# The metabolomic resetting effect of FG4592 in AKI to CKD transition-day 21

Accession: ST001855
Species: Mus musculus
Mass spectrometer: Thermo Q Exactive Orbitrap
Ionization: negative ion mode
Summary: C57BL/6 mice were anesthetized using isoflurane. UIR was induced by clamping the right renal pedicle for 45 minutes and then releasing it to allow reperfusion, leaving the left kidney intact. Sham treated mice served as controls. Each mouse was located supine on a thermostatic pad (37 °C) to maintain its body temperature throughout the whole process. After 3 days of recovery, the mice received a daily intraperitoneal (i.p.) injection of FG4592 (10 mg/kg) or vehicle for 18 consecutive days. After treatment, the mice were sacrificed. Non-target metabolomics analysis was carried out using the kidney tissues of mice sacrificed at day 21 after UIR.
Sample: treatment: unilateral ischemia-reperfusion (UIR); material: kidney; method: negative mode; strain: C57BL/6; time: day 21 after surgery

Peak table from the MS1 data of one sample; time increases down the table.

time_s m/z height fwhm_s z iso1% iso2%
554 369.196 5.3e4 4 - - -
556 222.113 1.5e5 5 1 14 -
556 349.003 1.5e5 4 1 18 -
556 371.135 4.5e4 4 - - -
556 410.222 3.5e4 6 - - -
557 387.203 8.5e4 4 - - -
558 136.998 2.3e5 35 - - -
558 185.117 4.9e4 31 - - -
558 152.045 3.1e4 50 - - -
558 313.120 3.0e5 7 1 18 -
558 360.149 4.0e4 3 - - -
558 371.244 3.3e4 11 - - -
558 116.070 6.6e5 12 - - -
558 272.898 3.8e4 3 - - -
558 297.134 3.5e4 5 - - -
559 343.140 9.8e4 4 1 23 -
559 270.901 4.2e4 5 - - -
559 125.899 3.3e4 8 - - -
559 150.000 3.0e4 6 - - -
559 151.025 2.6e5 29 - - -
559 321.044 6.0e4 4 - - -
560 115.919 2.0e5 59 - - -
560 285.114 3.0e4 3 - - -
560 351.054 4.2e4 4 - - -
560 301.202 3.7e4 9 - - -
560 364.180 3.6e4 4 - - -
560 179.045 3.4e4 30 - - -
560 144.914 3.1e4 46 - - -
560 313.203 3.9e4 10 - - -
560 439.144 3.8e4 3 - - -
560 125.899 3.2e4 2 - - -
561 122.023 4.9e5 32 - - -
561 117.018 2.9e5 5 - - -
561 235.953 6.4e4 35 - - -
561 118.049 2.5e5 46 - - -
562 134.046 5.9e5 12 - - -
563 164.071 7.8e5 20 - - -
563 115.919 2.0e5 8 - - -
563 408.167 4.7e4 4 - - -
563 218.986 3.6e4 8 - - -
564 246.117 4.0e4 4 - - -
565 381.196 3.8e4 5 - - -
565 315.040 3.4e4 7 - - -
565 135.011 2.9e4 71 - - -
565 239.129 9.4e4 5 - - -
565 195.138 5.1e4 4 - - -
565 226.144 4.2e4 6 - - -
565 134.046 5.6e5 8 - - -
565 372.196 3.0e4 2 - - -
566 275.097 3.7e4 6 - - -
567 268.065 1.5e5 5 1 12 -
567 252.034 5.8e4 4 - - -
567 314.123 5.0e4 7 - - -
567 204.102 3.4e4 4 - - -
567 125.899 4.3e4 11 - - -
567 440.163 4.2e4 4 - - -
568 242.176 7.9e5 10 1 13 -
568 117.927 1.8e5 82 - - -
568 264.093 4.0e4 3 - - -
568 343.140 3.4e4 7 - - -
569 383.211 1.0e5 5 - - -
569 102.955 6.5e4 68 - - -
569 397.227 5.3e4 6 - - -
569 297.135 4.8e4 5 - - -
569 360.149 4.5e4 3 - - -
569 112.984 7.3e5 44 - - -
569 117.018 3.0e5 10 - - -
569 151.025 2.7e5 8 - - -
569 237.113 6.9e4 6 - - -
569 244.155 6.2e4 4 - - -
570 415.271 4.9e4 8 - - -
570 385.271 3.2e4 5 - - -
570 470.857 3.0e4 4 - - -
571 207.138 4.5e4 4 - - -
571 137.023 3.1e5 63 - - -
571 366.196 1.2e5 4 1 19 -
572 146.907 4.2e4 37 - - -
573 183.004 1.9e5 6 - - -
573 187.133 9.0e4 32 - - -
573 155.864 3.0e4 12 - - -
574 134.046 6.1e5 5 - - -
574 125.899 3.8e4 8 - - -
574 291.164 3.5e4 17 - - -
574 370.129 3.1e4 3 - - -
574 380.158 1.4e5 3 1 20 -
574 177.902 1.2e5 47 - - -
575 144.065 2.6e5 75 1 7 -
575 273.077 6.4e4 4 - - -
575 153.867 3.9e4 43 - - -
575 116.070 7.3e5 14 - - -
575 241.073 4.3e5 4 1 14 -
575 135.970 2.8e5 70 - - -
575 135.893 2.7e5 31 - - -
575 236.096 2.5e5 4 1 9 -
575 370.232 1.6e5 9 - - -
576 137.023 3.2e5 11 - - -
576 118.049 2.8e5 4 - - -
576 405.206 5.0e4 9 - - -
577 136.890 7.3e5 39 - - -
577 169.086 5.6e4 9 - - -
